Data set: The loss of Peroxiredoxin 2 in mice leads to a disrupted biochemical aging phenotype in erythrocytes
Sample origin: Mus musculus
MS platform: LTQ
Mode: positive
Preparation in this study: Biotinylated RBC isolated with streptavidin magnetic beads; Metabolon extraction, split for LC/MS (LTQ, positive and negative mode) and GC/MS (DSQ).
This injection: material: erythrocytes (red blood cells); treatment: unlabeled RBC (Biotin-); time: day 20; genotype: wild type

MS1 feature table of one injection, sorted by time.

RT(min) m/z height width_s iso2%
1.26 116.2 1.2e4 10 -
1.27 209.3 2.6e4 10 -
1.27 231.1 1.0e4 10 -
1.27 336.7 1.0e4 2 -
1.27 352.1 7.4e3 3 -
1.27 121.2 2.8e4 3 -
1.27 344.1 2.4e4 2 19
1.27 246.1 1.2e4 7 -
1.27 122.3 8.9e3 8 -
1.28 160.1 1.5e4 12 -
1.28 366.1 1.2e4 3 -
1.29 276.1 4.2e4 2 -
1.29 128.2 1.1e4 8 -
1.29 270.3 6.3e3 11 -
1.30 145.1 3.6e4 3 -
1.30 235.0 1.7e4 3 -
1.30 206.1 1.3e4 19 -
1.30 191.1 1.0e4 10 -
1.30 232.1 8.5e3 9 -
1.30 237.1 7.4e3 11 -
1.30 295.2 6.3e3 4 -
1.31 470.1 2.5e4 3 10
1.31 213.0 1.5e4 10 -
1.31 207.1 1.4e4 10 -
1.31 242.2 1.1e4 5 -
1.31 556.2 1.0e4 2 -
1.31 298.2 6.2e3 4 -
1.31 259.0 1.5e4 2 -
1.31 336.2 1.4e4 3 -
1.31 275.1 7.7e3 5 -
1.31 383.6 6.8e3 3 -
1.32 248.1 3.6e4 2 20
1.32 424.1 1.8e4 2 -
1.32 274.1 1.5e4 3 -
1.32 698.1 1.1e4 2 -
1.32 176.1 8.9e3 10 -
1.33 394.4 2.3e4 5 -
1.33 146.2 1.8e4 4 -
1.33 184.1 1.7e4 12 -
1.33 385.2 1.5e4 3 -
1.33 162.1 1.4e4 10 -
1.34 198.1 4.1e4 11 -
1.34 292.0 3.8e4 2 18
1.34 400.4 2.3e4 2 -
1.34 341.5 1.2e4 4 -
1.34 401.4 1.1e4 2 -
1.34 399.3 1.0e4 2 -
1.34 732.1 8.8e3 3 -
1.34 425.2 7.8e3 2 -
1.34 374.1 7.3e3 4 -
1.34 364.1 6.9e3 2 -
1.35 640.3 3.3e4 1 -
1.35 336.8 3.2e4 2 -
1.35 397.1 2.9e4 2 -
1.35 666.0 2.0e4 2 25
1.35 333.5 1.9e4 2 -
1.35 355.1 1.9e4 2 -
1.35 366.0 1.8e4 2 -
1.35 334.2 1.6e4 2 -
1.35 579.9 1.6e4 2 -
1.35 359.8 1.5e4 2 -
1.35 799.3 1.4e4 4 -
1.35 245.1 1.3e4 6 -
1.35 408.8 1.2e4 3 -
1.35 503.9 1.1e4 2 -
1.35 392.2 1.0e4 3 -
1.35 407.4 7.5e3 2 -
1.35 946.6 6.8e3 1 -
1.35 339.2 6.8e3 3 -
1.35 433.0 6.4e3 3 -
1.35 463.4 6.2e3 4 -
1.35 320.0 2.5e4 2 -
1.35 370.3 1.8e4 3 -
1.35 409.3 1.3e4 2 -
1.35 326.2 1.0e4 3 -
1.35 382.1 7.6e3 3 -
1.35 335.2 6.5e3 3 -
1.35 712.8 6.0e3 4 -
1.35 345.0 6.0e3 7 -
1.36 200.1 1.8e4 19 -
1.36 203.1 1.7e4 9 -
1.36 359.2 1.5e4 3 -
1.36 717.3 7.4e3 3 -
1.36 266.1 7.4e3 6 -
1.36 635.2 7.1e3 3 -
1.36 347.4 6.3e3 4 -
1.37 234.0 4.1e4 9 -
1.37 217.1 3.2e4 9 -
1.37 208.1 1.3e4 19 -
1.37 142.2 7.0e3 19 -
1.37 344.0 5.9e3 1 -
1.38 174.1 1.8e4 19 -
1.38 241.2 3.3e4 8 -
1.38 354.2 1.6e4 11 -
1.38 380.2 1.4e4 2 -
1.38 329.2 1.1e4 10 -
1.38 387.9 9.0e3 3 -
1.38 258.1 6.4e3 8 -
1.39 262.1 3.2e4 2 -
1.39 184.1 1.7e4 8 -
1.39 775.2 9.3e3 1 17
1.39 428.0 6.7e3 6 -
1.40 328.2 1.9e4 6 -
1.40 239.1 1.3e4 10 -
1.41 238.1 4.3e4 2 -
1.41 164.0 2.8e4 9 -
1.41 201.1 1.7e4 10 -
1.41 226.1 1.1e4 5 -
1.41 156.2 8.0e3 15 -
1.41 179.1 1.4e4 9 -
1.41 411.4 8.8e3 13 -
1.43 366.2 1.4e4 2 -
1.44 322.1 6.0e4 2 -
1.44 312.4 6.2e3 7 -
1.45 168.1 5.0e4 9 -
1.45 205.1 3.0e4 9 -
1.45 126.2 2.0e4 2 -
1.45 134.2 9.9e3 8 -
1.45 100.2 2.1e4 9 -
1.45 268.1 1.8e4 2 -
1.45 278.3 1.1e4 10 -
1.45 192.0 1.0e4 8 -
1.46 409.2 8.4e3 3 -
1.47 394.4 2.5e4 4 -
1.47 231.0 1.1e4 8 -
1.47 122.2 9.3e3 8 -
1.47 365.1 8.6e3 3 -
1.47 411.8 6.8e3 4 -
1.48 121.1 3.8e4 8 -
1.48 177.1 1.3e4 8 -
1.48 336.4 9.0e3 3 -
1.49 286.2 6.8e3 11 -
1.50 351.0 1.5e4 2 -
1.50 368.1 1.4e4 3 -
1.50 321.2 9.4e3 3 -
1.50 322.2 8.1e3 4 -
1.50 527.0 7.3e3 6 -
1.50 518.9 6.2e3 2 -
1.51 157.1 3.7e4 3 -
1.51 528.2 1.9e4 2 -
1.51 280.1 1.7e4 3 -
1.51 283.0 1.6e4 3 -
1.51 590.3 1.4e4 2 -
1.51 247.1 1.4e4 3 -
1.51 250.1 9.0e3 10 -
1.51 316.2 8.4e3 2 -
1.51 320.2 8.2e3 2 -
1.51 589.2 7.0e3 4 -
1.51 422.0 6.9e3 3 -
1.51 525.1 6.8e3 3 -
1.51 526.0 6.7e3 3 -
1.51 305.1 6.2e3 5 -
1.51 496.4 6.1e3 3 -
1.51 471.1 6.0e3 3 -
1.51 528.9 5.7e4 2 -
1.51 265.9 2.6e4 2 -
1.51 285.0 1.9e4 3 -
1.51 380.1 1.7e4 4 -
1.51 353.1 1.4e4 2 -
1.51 613.1 1.3e4 3 -
1.51 350.7 1.2e4 4 -
1.51 297.1 1.1e4 2 -
1.51 446.9 1.1e4 3 -
1.51 402.3 1.1e4 3 -
1.51 228.1 1.0e4 20 -
1.51 293.2 9.3e3 4 -
1.51 99.3 8.8e3 2 -
1.51 106.2 7.9e3 11 -
1.51 427.2 7.0e3 2 -
1.51 485.5 6.9e3 3 -
1.51 319.0 6.8e3 2 -
1.51 624.7 6.7e3 4 -
1.52 248.1 1.3e4 3 -
1.52 412.9 1.2e4 3 -
1.52 537.0 6.9e3 2 -
1.53 262.2 6.1e4 3 -
1.53 303.1 7.7e3 5 -
1.53 336.2 3.0e4 1 -
1.53 366.2 6.9e3 5 -
1.53 381.1 6.2e3 2 -
1.53 315.1 6.0e3 2 -
1.54 127.2 1.9e4 19 -
1.54 233.1 1.1e4 2 -
1.54 383.4 6.7e3 12 -
1.55 410.9 8.5e3 6 -
1.55 375.3 6.1e3 5 -
1.55 107.2 2.2e4 66 -
1.55 261.1 7.8e3 3 -
1.55 304.0 6.8e3 25 -
1.55 238.1 6.4e3 17 -
1.57 189.1 1.8e4 14 -
1.57 146.1 1.3e4 20 -
1.61 204.1 2.2e4 20 -
1.63 412.0 6.8e3 4 -
1.64 323.2 2.6e4 2 -
1.64 645.1 2.2e4 2 -
1.64 336.9 2.6e4 2 -
1.64 302.2 9.8e3 2 -
1.65 350.1 6.6e3 2 -
1.66 352.1 1.4e4 2 -
